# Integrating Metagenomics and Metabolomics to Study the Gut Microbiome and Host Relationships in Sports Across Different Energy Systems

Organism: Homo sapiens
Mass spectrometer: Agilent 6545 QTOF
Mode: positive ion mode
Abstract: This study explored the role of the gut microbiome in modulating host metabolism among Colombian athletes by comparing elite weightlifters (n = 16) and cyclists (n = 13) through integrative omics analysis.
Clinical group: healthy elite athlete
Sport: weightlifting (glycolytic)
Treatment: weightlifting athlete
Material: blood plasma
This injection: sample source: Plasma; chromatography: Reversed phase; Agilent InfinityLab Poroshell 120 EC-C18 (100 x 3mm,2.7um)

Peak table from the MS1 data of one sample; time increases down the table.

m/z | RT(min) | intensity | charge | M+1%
111.117 | 16.53 | 2.3e3 | - | -
543.403 | 16.53 | 2.3e3 | - | -
594.484 | 16.53 | 1.8e3 | - | -
81.070 | 16.53 | 1.6e3 | - | -
553.391 | 16.54 | 5.8e3 | - | -
491.374 | 16.54 | 5.8e3 | - | -
482.862 | 16.54 | 3.5e3 | - | -
150.027 | 16.54 | 3.4e3 | - | -
870.651 | 16.54 | 2.7e3 | - | -
992.743 | 16.54 | 2.6e3 | 1 | 67
123.117 | 16.54 | 2.4e3 | - | -
599.466 | 16.54 | 2.3e3 | - | -
842.604 | 16.54 | 2.1e3 | - | -
69.070 | 16.54 | 1.8e3 | - | -
669.497 | 16.54 | 1.6e3 | - | -
898.610 | 16.54 | 1.6e3 | - | -
752.627 | 16.54 | 1.6e3 | - | -
828.677 | 16.54 | 1.5e3 | - | -
547.520 | 16.56 | 5.9e3 | - | -
340.394 | 16.56 | 1.8e3 | - | -
122.054 | 16.56 | 1.8e3 | - | -
920.690 | 16.58 | 4.7e3 | 1 | 68
765.555 | 16.58 | 2.6e3 | - | -
830.608 | 16.58 | 2.5e3 | - | -
469.362 | 16.58 | 2.3e3 | - | -
815.576 | 16.58 | 1.8e3 | - | -
119.085 | 16.58 | 1.6e3 | - | -
184.111 | 16.58 | 1.5e3 | - | -
505.426 | 16.59 | 6.2e3 | - | -
826.561 | 16.59 | 1.8e3 | - | -
762.722 | 16.59 | 1.7e3 | - | -
888.487 | 16.59 | 1.5e3 | - | -
360.290 | 16.61 | 4.3e3 | - | -
210.185 | 16.61 | 3.8e3 | - | -
920.469 | 16.61 | 1.9e3 | - | -
942.342 | 16.61 | 1.8e3 | - | -
927.999 | 16.61 | 1.7e3 | - | -
876.664 | 16.63 | 6.8e3 | 1 | 58
223.064 | 16.63 | 5.9e3 | - | -
304.228 | 16.63 | 4.4e3 | - | -
373.100 | 16.63 | 4.1e3 | - | -
692.620 | 16.63 | 3.5e3 | - | -
636.595 | 16.63 | 3.3e3 | - | -
743.614 | 16.63 | 2.6e3 | - | -
776.613 | 16.63 | 2.1e3 | - | -
684.204 | 16.64 | 7.8e3 | 1 | 69
824.613 | 16.64 | 2.4e3 | - | -
774.655 | 16.64 | 2.3e3 | - | -
801.619 | 16.64 | 2.0e3 | - | -
927.275 | 16.64 | 1.9e3 | - | -
556.444 | 16.64 | 1.5e3 | - | -
425.307 | 16.66 | 8.2e3 | - | -
177.113 | 16.66 | 2.1e3 | - | -
865.527 | 16.66 | 1.8e3 | - | -
393.322 | 16.66 | 1.4e3 | - | -
155.071 | 16.68 | 4.1e3 | - | -
841.489 | 16.68 | 3.2e3 | - | -
748.530 | 16.68 | 3.2e3 | - | -
565.568 | 16.68 | 3.2e3 | - | -
693.622 | 16.68 | 1.9e3 | - | -
399.251 | 16.68 | 1.9e3 | - | -
817.631 | 16.68 | 1.4e3 | - | -
425.364 | 16.69 | 5.4e3 | 1 | 35
496.421 | 16.69 | 5.0e3 | 1 | 48
420.320 | 16.69 | 3.5e3 | - | -
823.637 | 16.69 | 3.3e3 | - | -
149.046 | 16.69 | 3.2e3 | - | -
826.625 | 16.69 | 3.2e3 | 1 | 66
85.101 | 16.69 | 2.6e3 | - | -
281.211 | 16.69 | 2.4e3 | - | -
129.019 | 16.69 | 2.1e3 | - | -
410.349 | 16.69 | 1.6e3 | - | -
631.482 | 16.69 | 1.6e3 | - | -
127.076 | 16.69 | 1.5e3 | - | -
776.579 | 16.71 | 5.1e3 | - | -
799.636 | 16.71 | 2.9e3 | - | -
95.086 | 16.71 | 2.4e3 | - | -
356.071 | 16.71 | 2.4e3 | - | -
728.525 | 16.71 | 2.2e3 | - | -
446.120 | 16.71 | 2.1e3 | - | -
310.311 | 16.71 | 1.6e3 | - | -
659.465 | 16.72 | 2.4e3 | - | -
434.326 | 16.72 | 1.9e3 | - | -
741.645 | 16.72 | 1.7e3 | - | -
750.610 | 16.72 | 1.5e3 | - | -
543.432 | 16.72 | 1.4e3 | - | -
459.302 | 16.72 | 1.3e3 | - | -
686.202 | 16.74 | 4.5e3 | 1 | 42
304.334 | 16.74 | 1.8e3 | - | -
742.649 | 16.74 | 1.5e3 | - | -
1037.781 | 16.74 | 1.5e3 | - | -
749.536 | 16.76 | 2.4e3 | - | -
578.488 | 16.77 | 7.6e3 | - | -
654.605 | 16.77 | 6.5e3 | 1 | 42
993.752 | 16.77 | 1.7e3 | - | -
135.117 | 16.79 | 2.6e3 | - | -
567.421 | 16.81 | 5.0e3 | - | -
228.269 | 16.81 | 3.4e3 | - | -
488.396 | 16.81 | 3.3e3 | - | -
927.332 | 16.81 | 1.9e3 | - | -
572.439 | 16.81 | 1.7e3 | - | -
868.515 | 16.81 | 1.5e3 | - | -
540.448 | 16.82 | 6.4e3 | 1 | 39
299.351 | 16.82 | 6.3e3 | - | -
327.254 | 16.82 | 3.1e3 | - | -
585.430 | 16.82 | 2.8e3 | - | -
752.611 | 16.82 | 1.8e3 | - | -
549.412 | 16.82 | 1.7e3 | - | -
775.603 | 16.84 | 4.3e3 | 1 | 56
522.423 | 16.84 | 4.3e3 | - | -
858.654 | 16.84 | 3.9e3 | 1 | 43
543.402 | 16.84 | 3.3e3 | - | -
429.089 | 16.84 | 3.0e3 | - | -
545.407 | 16.84 | 2.8e3 | - | -
615.518 | 16.84 | 2.2e3 | - | -
850.667 | 16.84 | 2.0e3 | - | -
524.448 | 16.84 | 1.9e3 | - | -
212.238 | 16.84 | 1.9e3 | - | -
878.483 | 16.84 | 1.8e3 | - | -
892.519 | 16.84 | 1.6e3 | - | -
803.541 | 16.86 | 8.2e3 | - | -
777.580 | 16.86 | 2.8e3 | - | -
802.591 | 16.86 | 2.8e3 | - | -
999.291 | 16.86 | 2.2e3 | - | -
898.461 | 16.86 | 2.2e3 | - | -
675.510 | 16.86 | 1.9e3 | - | -
742.644 | 16.86 | 1.7e3 | - | -
372.103 | 16.87 | 3.9e3 | - | -
620.497 | 16.87 | 3.8e3 | - | -
573.450 | 16.87 | 2.8e3 | - | -
373.100 | 16.87 | 2.4e3 | - | -
263.237 | 16.87 | 2.4e3 | - | -
1046.793 | 16.87 | 1.9e3 | - | -
445.120 | 16.89 | 6.5e3 | 1 | 38
804.608 | 16.89 | 3.5e3 | - | -
818.511 | 16.89 | 3.2e3 | - | -
903.465 | 16.89 | 2.2e3 | - | -
580.502 | 16.89 | 2.2e3 | - | -
800.589 | 16.89 | 2.1e3 | - | -
876.676 | 16.89 | 2.1e3 | - | -
766.689 | 16.89 | 2.1e3 | - | -
924.481 | 16.89 | 1.7e3 | - | -
913.326 | 16.89 | 1.6e3 | - | -
858.547 | 16.89 | 1.5e3 | - | -
281.248 | 16.91 | 8.1e3 | - | -
607.392 | 16.91 | 6.1e3 | - | -
637.501 | 16.91 | 3.3e3 | - | -
729.696 | 16.91 | 2.3e3 | - | -
607.436 | 16.91 | 2.3e3 | - | -
253.253 | 16.91 | 2.2e3 | - | -
584.474 | 16.92 | 6.6e3 | 1 | 34
547.403 | 16.92 | 4.1e3 | - | -
897.455 | 16.92 | 3.4e3 | - | -
1000.288 | 16.92 | 2.8e3 | - | -
742.626 | 16.92 | 2.1e3 | - | -
705.523 | 16.92 | 1.9e3 | - | -
312.363 | 16.92 | 1.4e3 | - | -
948.468 | 16.94 | 4.9e3 | - | -
701.411 | 16.94 | 4.8e3 | - | -
738.573 | 16.94 | 3.6e3 | 1 | 66
588.521 | 16.94 | 2.8e3 | - | -
283.264 | 16.94 | 2.6e3 | - | -
694.497 | 16.94 | 2.6e3 | - | -
992.749 | 16.94 | 2.5e3 | - | -
878.473 | 16.94 | 2.3e3 | - | -
121.028 | 16.94 | 2.2e3 | - | -
1056.296 | 16.94 | 2.1e3 | - | -
823.603 | 16.94 | 1.9e3 | - | -
859.500 | 16.96 | 5.3e3 | - | -
671.468 | 16.96 | 3.0e3 | - | -
851.501 | 16.96 | 2.3e3 | - | -
1037.783 | 16.96 | 2.2e3 | - | -
233.154 | 16.96 | 2.2e3 | - | -
898.649 | 16.96 | 2.1e3 | - | -
942.676 | 16.96 | 2.1e3 | - | -
934.519 | 16.96 | 1.7e3 | - | -
803.591 | 16.96 | 1.6e3 | - | -
586.452 | 16.97 | 4.8e3 | - | -
563.430 | 16.97 | 4.3e3 | - | -
584.426 | 16.97 | 3.0e3 | - | -
922.470 | 16.97 | 2.5e3 | - | -
950.477 | 16.97 | 2.4e3 | - | -
789.691 | 16.97 | 2.0e3 | - | -
830.611 | 16.97 | 1.8e3 | - | -
953.706 | 16.97 | 1.7e3 | - | -
436.401 | 16.99 | 7.4e3 | - | -
547.436 | 16.99 | 7.1e3 | - | -
463.401 | 16.99 | 5.9e3 | - | -
569.421 | 16.99 | 5.8e3 | - | -
628.502 | 16.99 | 5.1e3 | 1 | 38
753.573 | 16.99 | 2.3e3 | - | -
721.506 | 16.99 | 1.9e3 | - | -
717.562 | 16.99 | 1.8e3 | - | -
796.703 | 16.99 | 1.7e3 | - | -
855.583 | 16.99 | 1.7e3 | - | -
456.348 | 17.01 | 5.6e3 | - | -
688.501 | 17.01 | 4.7e3 | - | -
549.447 | 17.01 | 2.0e3 | - | -
587.447 | 17.01 | 1.9e3 | - | -
879.473 | 17.01 | 1.9e3 | - | -
866.501 | 17.01 | 1.9e3 | - | -
285.335 | 17.01 | 1.8e3 | - | -
998.289 | 17.01 | 1.8e3 | - | -
927.331 | 17.01 | 1.8e3 | - | -
850.565 | 17.01 | 1.6e3 | - | -
748.611 | 17.01 | 1.6e3 | - | -
686.441 | 17.02 | 6.5e3 | 1 | 30
98.984 | 17.02 | 6.5e3 | - | -
431.353 | 17.02 | 4.8e3 | - | -
107.049 | 17.02 | 4.0e3 | - | -
949.470 | 17.02 | 3.3e3 | - | -
902.464 | 17.02 | 3.3e3 | - | -
672.526 | 17.02 | 3.2e3 | - | -
163.112 | 17.02 | 2.6e3 | - | -
942.342 | 17.02 | 2.5e3 | - | -
608.394 | 17.02 | 2.5e3 | - | -
702.414 | 17.02 | 2.5e3 | - | -
850.611 | 17.02 | 2.2e3 | - | -
399.251 | 17.02 | 2.0e3 | - | -
1075.304 | 17.02 | 1.8e3 | - | -
898.611 | 17.02 | 1.8e3 | - | -
547.521 | 17.02 | 1.5e3 | - | -
862.628 | 17.04 | 6.8e3 | 1 | 66
177.055 | 17.04 | 6.3e3 | - | -
454.375 | 17.04 | 3.4e3 | - | -
541.367 | 17.04 | 3.4e3 | - | -
778.574 | 17.04 | 3.2e3 | - | -
149.059 | 17.04 | 3.0e3 | - | -
416.389 | 17.04 | 2.9e3 | - | -
357.069 | 17.04 | 2.8e3 | - | -
884.610 | 17.04 | 2.5e3 | - | -
886.522 | 17.04 | 2.5e3 | - | -
774.543 | 17.04 | 2.5e3 | - | -
694.547 | 17.04 | 2.4e3 | - | -
823.518 | 17.04 | 1.7e3 | - | -
503.410 | 17.04 | 1.6e3 | - | -
565.404 | 17.05 | 7.7e3 | - | -
549.410 | 17.05 | 5.5e3 | - | -
298.365 | 17.05 | 3.7e3 | - | -
696.617 | 17.05 | 3.4e3 | - | -
564.432 | 17.05 | 2.0e3 | - | -
631.483 | 17.05 | 1.8e3 | - | -
913.326 | 17.05 | 1.8e3 | - | -
564.398 | 17.07 | 6.8e3 | - | -
614.182 | 17.07 | 4.9e3 | 1 | 41
577.127 | 17.07 | 4.3e3 | - | -
391.357 | 17.07 | 3.9e3 | - | -
428.366 | 17.07 | 2.7e3 | - | -
212.238 | 17.07 | 2.4e3 | - | -
719.538 | 17.07 | 2.1e3 | - | -
849.775 | 17.07 | 2.0e3 | - | -
1055.297 | 17.07 | 1.7e3 | - | -
139.112 | 17.09 | 2.2e3 | - | -
1068.702 | 17.10 | 8.3e3 | 1 | 70
255.113 | 17.10 | 7.4e3 | - | -
1064.671 | 17.10 | 7.2e3 | 1 | 72
300.175 | 17.10 | 7.2e3 | - | -
605.237 | 17.10 | 6.9e3 | 1 | 60
667.185 | 17.10 | 6.1e3 | 1 | 64
271.145 | 17.10 | 6.1e3 | - | -
256.120 | 17.10 | 5.3e3 | - | -
1094.717 | 17.10 | 5.2e3 | - | -
285.122 | 17.10 | 5.2e3 | - | -
253.097 | 17.10 | 5.0e3 | - | -
619.197 | 17.10 | 4.5e3 | - | -
599.250 | 17.10 | 4.5e3 | - | -
623.227 | 17.10 | 4.4e3 | - | -
227.118 | 17.10 | 4.2e3 | - | -
637.159 | 17.10 | 3.6e3 | - | -
642.154 | 17.10 | 3.0e3 | - | -
578.128 | 17.10 | 2.9e3 | - | -
754.581 | 17.10 | 2.0e3 | - | -
221.084 | 17.12 | 3.2e3 | - | -
533.448 | 17.12 | 2.1e3 | - | -
356.071 | 17.14 | 4.5e3 | - | -
489.417 | 17.14 | 3.5e3 | - | -
385.347 | 17.14 | 2.8e3 | - | -
304.333 | 17.14 | 2.2e3 | - | -
445.389 | 17.15 | 7.4e3 | - | -
462.416 | 17.15 | 6.3e3 | - | -
297.243 | 17.15 | 3.8e3 | - | -
402.360 | 17.15 | 2.3e3 | - | -
740.523 | 17.15 | 2.1e3 | - | -
523.437 | 17.17 | 8.3e3 | - | -
752.522 | 17.17 | 7.3e3 | 1 | 51
535.473 | 17.17 | 7.3e3 | 1 | 40
790.619 | 17.17 | 6.9e3 | 1 | 39
789.562 | 17.17 | 6.5e3 | - | -
752.563 | 17.17 | 6.0e3 | 1 | 42
751.572 | 17.17 | 6.0e3 | - | -
711.543 | 17.17 | 5.8e3 | - | -
814.575 | 17.17 | 5.0e3 | 1 | 43
401.364 | 17.17 | 4.7e3 | - | -
545.418 | 17.17 | 4.5e3 | - | -
828.609 | 17.17 | 3.7e3 | - | -
467.373 | 17.17 | 3.4e3 | - | -
271.319 | 17.17 | 3.3e3 | - | -
149.046 | 17.17 | 3.0e3 | - | -
818.511 | 17.17 | 3.0e3 | - | -
1072.309 | 17.17 | 2.9e3 | - | -
830.616 | 17.17 | 2.9e3 | - | -
280.236 | 17.17 | 2.7e3 | - | -
740.557 | 17.17 | 2.7e3 | - | -
859.604 | 17.17 | 2.6e3 | - | -
695.507 | 17.17 | 2.5e3 | - | -
626.216 | 17.17 | 2.5e3 | - | -
549.452 | 17.17 | 2.3e3 | - | -
765.598 | 17.17 | 2.1e3 | - | -
97.102 | 17.17 | 2.0e3 | - | -
767.697 | 17.17 | 1.8e3 | - | -
496.420 | 17.17 | 1.6e3 | - | -
565.405 | 17.19 | 8.3e3 | - | -
747.575 | 17.19 | 6.8e3 | 1 | 49
725.558 | 17.19 | 5.8e3 | - | -
597.450 | 17.19 | 5.0e3 | - | -
557.456 | 17.19 | 3.8e3 | - | -
543.401 | 17.19 | 3.4e3 | - | -
599.464 | 17.19 | 3.2e3 | - | -
794.511 | 17.19 | 3.1e3 | - | -
1074.307 | 17.19 | 2.9e3 | - | -
767.653 | 17.19 | 2.9e3 | - | -
860.615 | 17.19 | 2.7e3 | - | -
844.525 | 17.19 | 2.6e3 | - | -
835.664 | 17.19 | 2.3e3 | - | -
503.410 | 17.19 | 2.3e3 | - | -
896.453 | 17.20 | 5.1e3 | - | -
949.470 | 17.20 | 3.9e3 | - | -
836.668 | 17.20 | 3.3e3 | - | -
805.620 | 17.20 | 2.7e3 | - | -
878.473 | 17.20 | 2.6e3 | - | -
778.692 | 17.20 | 2.6e3 | - | -
800.543 | 17.20 | 2.3e3 | - | -
563.505 | 17.20 | 2.1e3 | - | -
850.562 | 17.20 | 2.0e3 | - | -
540.447 | 17.20 | 1.9e3 | - | -
717.588 | 17.20 | 1.9e3 | - | -
270.333 | 17.20 | 1.7e3 | - | -
284.332 | 17.22 | 7.3e3 | - | -
988.252 | 17.22 | 2.9e3 | - | -
614.537 | 17.22 | 2.5e3 | - | -
559.517 | 17.22 | 2.4e3 | - | -
790.685 | 17.22 | 2.0e3 | - | -
740.547 | 17.22 | 1.9e3 | - | -
825.485 | 17.22 | 1.8e3 | - | -
537.536 | 17.24 | 5.9e3 | - | -
633.453 | 17.24 | 5.7e3 | - | -
740.641 | 17.24 | 3.5e3 | 1 | 61
429.374 | 17.24 | 3.4e3 | - | -
816.627 | 17.24 | 2.8e3 | - | -
898.463 | 17.24 | 2.7e3 | - | -
862.786 | 17.24 | 2.7e3 | - | -
755.604 | 17.24 | 1.6e3 | - | -
593.477 | 17.25 | 8.0e3 | - | -
910.520 | 17.25 | 2.5e3 | - | -
993.255 | 17.25 | 1.9e3 | - | -
840.637 | 17.25 | 1.8e3 | - | -
758.223 | 17.27 | 4.0e3 | - | -
861.509 | 17.27 | 3.1e3 | - | -
886.525 | 17.27 | 3.1e3 | 1 | 60
866.499 | 17.27 | 2.8e3 | - | -
912.992 | 17.27 | 2.1e3 | - | -
885.512 | 17.27 | 1.8e3 | - | -
563.468 | 17.29 | 8.1e3 | 1 | 40
840.486 | 17.29 | 5.4e3 | - | -
766.653 | 17.29 | 5.3e3 | - | -
591.432 | 17.29 | 4.2e3 | - | -
900.803 | 17.29 | 3.2e3 | 1 | 81
876.802 | 17.29 | 3.0e3 | - | -
902.465 | 17.29 | 2.8e3 | - | -
721.585 | 17.29 | 2.5e3 | - | -
777.578 | 17.29 | 2.4e3 | - | -
890.500 | 17.29 | 2.3e3 | - | -
458.348 | 17.29 | 2.3e3 | - | -
868.515 | 17.29 | 2.3e3 | - | -
185.078 | 17.29 | 2.2e3 | - | -
816.702 | 17.29 | 2.1e3 | - | -
589.446 | 17.29 | 2.0e3 | - | -
892.511 | 17.29 | 1.9e3 | - | -
898.787 | 17.29 | 1.7e3 | - | -
723.510 | 17.30 | 3.4e3 | - | -
573.450 | 17.30 | 3.3e3 | - | -
764.598 | 17.30 | 2.9e3 | - | -
933.512 | 17.30 | 2.7e3 | - | -
927.668 | 17.30 | 2.6e3 | - | -
446.121 | 17.30 | 2.3e3 | - | -
752.672 | 17.30 | 1.8e3 | - | -
950.478 | 17.32 | 2.9e3 | - | -
1056.296 | 17.32 | 2.7e3 | - | -
849.775 | 17.32 | 2.6e3 | - | -
928.479 | 17.32 | 2.6e3 | - | -
563.498 | 17.32 | 2.3e3 | - | -
942.675 | 17.32 | 2.3e3 | - | -
628.502 | 17.32 | 2.0e3 | - | -
754.658 | 17.32 | 1.9e3 | - | -
850.785 | 17.34 | 3.2e3 | 1 | 55
1036.779 | 17.34 | 3.2e3 | - | -
874.787 | 17.34 | 2.8e3 | - | -
1073.309 | 17.34 | 2.8e3 | - | -
890.807 | 17.34 | 2.4e3 | - | -
992.752 | 17.34 | 2.0e3 | - | -
